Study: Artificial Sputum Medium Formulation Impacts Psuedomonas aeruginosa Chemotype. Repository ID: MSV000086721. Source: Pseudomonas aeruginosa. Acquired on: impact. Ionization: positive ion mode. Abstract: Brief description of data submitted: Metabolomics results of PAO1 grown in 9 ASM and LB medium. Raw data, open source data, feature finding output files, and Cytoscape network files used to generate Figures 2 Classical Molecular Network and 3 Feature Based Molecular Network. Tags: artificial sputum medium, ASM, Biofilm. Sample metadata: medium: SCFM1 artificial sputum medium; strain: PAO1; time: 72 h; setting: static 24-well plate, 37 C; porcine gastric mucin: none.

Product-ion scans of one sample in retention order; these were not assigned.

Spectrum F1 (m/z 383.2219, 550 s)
strong (>30%): 383.221
medium (5-30%): 301.213 172.076 177.132 104.993 191.978
weak (<5%): 288.087 121.060 80.948 237.144 281.133 124.966 177.052 191.102 241.044 248.122 324.342 327.223

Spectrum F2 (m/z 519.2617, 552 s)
strong (>30%): 519.262
weak (<5%): 363.177 364.176 191.032 182.896 308.111 381.304 121.098 232.062 280.112 254.045 261.083 141.161 228.994 271.199 188.104 298.349 171.105

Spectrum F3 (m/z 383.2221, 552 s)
strong (>30%): 383.218 140.069 366.111 301.214 210.058 234.183 248.164 285.024 309.176

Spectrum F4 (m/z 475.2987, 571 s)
strong (>30%): 363.172 251.047 307.110 364.174
medium (5-30%): 308.113 419.240 252.053 157.082 420.231 147.113 301.208 420.293 309.119 81.070 175.015 236.098 299.225 417.206

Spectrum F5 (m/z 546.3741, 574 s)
strong (>30%): 546.375
medium (5-30%): 434.251 544.360 288.195 489.316 437.217 165.054 375.168 432.242 298.345 316.159 377.188 205.049 265.133 255.093 376.167 137.058 184.070

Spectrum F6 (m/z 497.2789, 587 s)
strong (>30%): 497.281
medium (5-30%): 441.218 495.382 442.217
weak (<5%): 288.199 235.064 251.135 495.267 353.178 229.147 338.167 349.281 422.245 438.219 291.112 315.171 494.575 136.048

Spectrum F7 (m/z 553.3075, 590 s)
strong (>30%): 553.307 551.630
medium (5-30%): 391.282 307.110 363.173 419.234 236.128 260.166 551.393 270.184
weak (<5%): 286.176 364.174 162.138 392.292 232.059 413.264 254.141 363.263

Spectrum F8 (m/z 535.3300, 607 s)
strong (>30%): 363.171 497.278 307.109
medium (5-30%): 419.234 364.176 498.282 251.047 282.281 475.297 308.113 420.236
weak (<5%): 441.218 309.114 442.224 476.303

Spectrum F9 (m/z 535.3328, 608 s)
strong (>30%): 363.172 497.279 307.110 419.235
medium (5-30%): 364.176 251.047 498.282 420.238 308.112 441.218 475.296
weak (<5%): 476.302 282.281 365.182 421.243

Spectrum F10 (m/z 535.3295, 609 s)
strong (>30%): 363.171 307.109 497.278 419.233
medium (5-30%): 364.175 251.045 420.237 498.282 282.278 308.114 475.297 441.218
weak (<5%): 252.048 365.179 299.305 457.352 533.351

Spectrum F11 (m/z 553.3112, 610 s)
strong (>30%): 363.172 307.110 551.633 419.236
medium (5-30%): 251.048 260.164 364.176 550.634 475.299 420.238 288.193
weak (<5%): 551.703 308.110 123.039 515.271 365.187 362.340 421.241

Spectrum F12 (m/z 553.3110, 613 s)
strong (>30%): 363.172 551.635 419.233
medium (5-30%): 307.108 364.174 251.046 308.114 420.237 475.300 553.305 123.041 288.189 550.627
weak (<5%): 260.168 161.109 551.362 258.128 252.048

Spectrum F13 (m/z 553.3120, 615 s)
strong (>30%): 363.174
medium (5-30%): 307.110 419.236 551.636 364.176 251.045 308.114 260.165 550.629 79.022 475.301 288.191 476.300
weak (<5%): 420.241 551.349 259.889 361.157 111.113

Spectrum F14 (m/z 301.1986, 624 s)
strong (>30%): 301.198
medium (5-30%): 188.071 159.113 117.068 143.102 223.171

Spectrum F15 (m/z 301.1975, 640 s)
strong (>30%): 301.199
medium (5-30%): 175.062 115.056 127.110 177.112 146.061
weak (<5%): 159.119 227.125 256.164

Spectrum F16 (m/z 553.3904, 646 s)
strong (>30%): 313.182 553.393
medium (5-30%): 314.187 551.636 263.200
weak (<5%): 307.114 315.178 264.201 551.355 420.240 316.179 475.298 293.132 550.635

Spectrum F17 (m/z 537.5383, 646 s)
strong (>30%): 282.281
medium (5-30%): 299.307 283.283 281.297 300.309
weak (<5%): 497.282 254.247 258.146 310.311

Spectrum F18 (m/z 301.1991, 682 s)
strong (>30%): 301.198
medium (5-30%): 255.158 131.087
weak (<5%): 159.193 109.064

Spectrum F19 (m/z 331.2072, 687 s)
strong (>30%): 331.207
medium (5-30%): 91.054 98.986 329.229 273.141 270.276 148.078 175.060
weak (<5%): 176.917 240.263

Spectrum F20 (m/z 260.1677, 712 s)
strong (>30%): 260.168 175.065
medium (5-30%): 147.069 188.070 176.066 146.061 127.037
weak (<5%): 148.076

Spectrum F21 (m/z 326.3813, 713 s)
strong (>30%): 326.381
medium (5-30%): 186.222
weak (<5%): 187.225 152.094 233.158 123.041 184.205 295.122 287.083 242.192 57.069

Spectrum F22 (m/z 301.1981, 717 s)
strong (>30%): 301.197
medium (5-30%): 117.070 190.156 241.234 153.092

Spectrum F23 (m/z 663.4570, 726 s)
strong (>30%): 495.267 551.329 607.391 496.267
medium (5-30%): 663.455 552.334 439.208 608.399 553.342 609.397 383.149 121.062 211.099 497.267
weak (<5%): 440.213 551.287 181.085 139.071

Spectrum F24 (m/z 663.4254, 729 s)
strong (>30%): 495.245 551.304 663.432 607.368 552.312
medium (5-30%): 439.187 608.373 496.252 383.126 440.189 307.101 363.279 497.249
weak (<5%): 363.162 553.296 123.038 622.391

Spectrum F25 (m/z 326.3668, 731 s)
strong (>30%): 326.367
medium (5-30%): 186.215
weak (<5%): 187.218 184.195 243.152 98.983 181.083 255.142

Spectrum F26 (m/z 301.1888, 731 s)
strong (>30%): 301.190
medium (5-30%): 159.110 157.078 221.153
weak (<5%): 213.104 117.063 145.094 219.164

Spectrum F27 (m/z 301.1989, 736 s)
strong (>30%): 301.200
medium (5-30%): 255.158 284.164
weak (<5%): 101.059 163.076 299.185

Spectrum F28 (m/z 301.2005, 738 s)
strong (>30%): 301.201
medium (5-30%): 174.023 117.071 244.172 131.088 157.083 231.088 202.167

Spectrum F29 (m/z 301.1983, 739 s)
strong (>30%): 301.197
medium (5-30%): 117.070 299.175 158.081 91.052 160.121
weak (<5%): 240.232 212.237

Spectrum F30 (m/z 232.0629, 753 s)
strong (>30%): 232.063
medium (5-30%): 144.994 128.108 147.010 145.997 149.076 172.113 126.973 174.017
weak (<5%): 146.993 100.076

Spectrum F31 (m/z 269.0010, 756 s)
strong (>30%): 104.993
medium (5-30%): 136.064 186.998
weak (<5%): 107.967 210.078 105.995 226.164 150.099 95.086 169.044 174.013 176.067 137.063 112.078 183.194

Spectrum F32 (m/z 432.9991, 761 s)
strong (>30%): 104.990 186.992
medium (5-30%): 268.995
weak (<5%): 187.996 105.994

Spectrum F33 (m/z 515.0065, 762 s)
strong (>30%): 186.994 104.991 268.998
weak (<5%): 187.999 270.001

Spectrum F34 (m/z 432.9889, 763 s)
strong (>30%): 104.988 186.988
medium (5-30%): 268.989
weak (<5%): 187.993

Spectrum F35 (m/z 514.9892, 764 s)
strong (>30%): 186.988 104.988 268.988
weak (<5%): 187.991 269.994

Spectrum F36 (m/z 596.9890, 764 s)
strong (>30%): 186.988 268.989 104.988
medium (5-30%): 269.992
weak (<5%): 187.991 432.990

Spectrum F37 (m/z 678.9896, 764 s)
strong (>30%): 268.988 186.988
medium (5-30%): 104.988 432.989 269.993 350.990
weak (<5%): 433.996 187.991 210.042

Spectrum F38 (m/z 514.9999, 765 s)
strong (>30%): 186.992 104.990 268.994
weak (<5%): 269.998 187.998

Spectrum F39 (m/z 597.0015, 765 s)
strong (>30%): 186.992 268.994 104.990
medium (5-30%): 269.998
weak (<5%): 433.001 350.998 210.048 187.996

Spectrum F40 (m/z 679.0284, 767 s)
strong (>30%): 269.003 186.998
medium (5-30%): 104.994 433.014 270.008
weak (<5%): 351.009 188.003 210.053 434.018

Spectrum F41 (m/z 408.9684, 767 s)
strong (>30%): 104.995 186.999 162.053
medium (5-30%): 80.950 164.032 244.960 162.955 269.006 245.960
weak (<5%): 246.960 82.947 165.035 251.986 162.976 74.095 251.944 329.184 269.217

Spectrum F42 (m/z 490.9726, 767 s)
strong (>30%): 186.998 104.994 269.004 244.958
medium (5-30%): 162.054 164.034 246.958 188.001 80.949 162.952
weak (<5%): 228.990 120.004 184.894 270.008 134.023 176.068 245.962 82.948

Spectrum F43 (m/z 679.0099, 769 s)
strong (>30%): 268.996 186.993
medium (5-30%): 104.991 433.002 270.000 351.001
weak (<5%): 434.006 187.996 244.954

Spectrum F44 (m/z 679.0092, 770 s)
strong (>30%): 268.995 186.993
medium (5-30%): 104.992 433.001 350.999
weak (<5%): 270.001 228.982 140.067 260.928

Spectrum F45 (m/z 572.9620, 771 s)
strong (>30%): 186.994 268.997 104.991 244.952
medium (5-30%): 246.953 164.028 249.012 184.890 80.946 162.049 167.006 228.982
weak (<5%): 258.964 328.033 258.817 331.006 329.242 254.047

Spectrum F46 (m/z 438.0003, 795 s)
strong (>30%): 289.010
medium (5-30%): 333.989 290.012 301.008 247.014 313.209 168.009 288.014 274.992 273.987 130.049 191.056 334.995
weak (<5%): 308.943 213.037 269.000 300.002 266.152
